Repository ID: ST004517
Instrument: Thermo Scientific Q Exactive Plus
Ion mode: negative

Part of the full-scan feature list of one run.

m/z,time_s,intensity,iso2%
135.0452,498,1.5e5,-
273.1710,499,8.3e5,2
547.2414,499,2.8e5,-
239.1291,499,1.9e5,-
431.2111,499,1.4e5,-
224.0621,499,1.3e5,-
347.2077,499,1.1e5,-
445.1903,500,7.8e5,-
203.1291,500,4.0e5,-
355.1038,500,3.5e5,-
375.1088,500,3.1e5,-
837.4825,500,9.7e4,16
308.1354,501,1.8e5,-
267.1217,501,1.3e5,-
237.1135,501,1.3e5,-
358.1510,502,5.4e5,-
385.1507,502,4.6e5,-
491.2290,502,1.9e5,-
283.1190,502,1.0e5,-
867.5313,503,5.5e5,14
285.1135,503,2.2e5,-
360.1456,503,1.0e5,-
112.9856,504,8.8e5,-
431.1562,504,2.0e5,-
960.5613,504,9.8e4,19
279.1241,505,1.9e5,-
261.0739,505,1.6e5,11
343.2128,506,5.3e5,-
289.0721,506,4.8e5,-
957.5500,506,2.6e5,15
439.1409,506,1.1e5,-
486.2535,507,1.0e5,-
305.1510,507,2.0e5,-
261.1611,507,1.9e5,-
322.1857,507,1.2e5,-
431.2112,507,1.0e5,-
312.1456,508,2.2e5,-
259.1818,508,1.7e5,-
367.1876,508,6.0e5,-
459.2252,508,3.2e5,-
384.1778,508,1.4e5,-
303.1719,508,1.3e5,-
387.1851,509,4.0e5,-
238.1088,509,3.7e5,-
321.1822,509,7.3e5,-
273.1711,509,6.1e5,-
243.1240,509,2.8e5,-
306.1350,509,2.8e5,-
477.2356,509,1.4e5,-
306.1204,509,9.5e4,-
259.1190,510,1.8e5,-
456.1636,510,1.3e5,-
911.5601,511,4.3e5,14
401.2183,511,3.8e5,-
443.1825,511,1.0e5,-
987.5982,511,1.0e6,16
429.1955,511,2.2e5,-
415.1512,511,2.2e5,-
577.2659,511,9.7e4,-
231.1240,513,2.1e5,-
314.1402,513,1.5e5,-
373.1872,514,2.5e5,-
1001.5781,514,2.0e5,18
293.1035,514,1.1e5,-
513.3074,516,1.2e5,-
331.1556,516,1.3e5,-
337.1773,517,7.9e5,-
429.1770,517,3.9e5,4
399.1299,517,3.0e5,-
261.1611,517,1.8e5,-
285.1346,517,1.3e5,-
332.1409,518,2.6e5,-
443.1946,518,9.4e4,-
505.3287,518,9.4e4,-
305.1509,518,3.9e5,-
357.1558,518,1.1e5,-
387.1088,518,9.4e4,-
1031.6259,519,1.0e6,17
955.5705,519,3.9e5,14
466.2925,519,1.6e5,-
363.1930,519,1.3e5,-
477.2496,519,4.7e5,-
475.1823,519,3.1e5,5
293.1398,521,3.8e5,-
452.1201,521,2.0e5,-
255.1143,521,1.9e5,-
197.0821,521,1.8e5,-
343.0859,521,1.3e5,-
411.1064,521,1.2e5,-
273.1710,521,5.9e5,-
411.2391,521,1.4e5,-
316.1192,521,6.2e5,-
351.1122,521,3.8e5,-
1045.6060,521,1.9e5,18
397.2234,523,1.9e5,-
489.1618,523,1.0e5,-
349.1772,523,1.3e5,18
443.1832,524,9.9e4,-
305.1511,525,3.3e5,-
155.1079,525,5.9e5,-
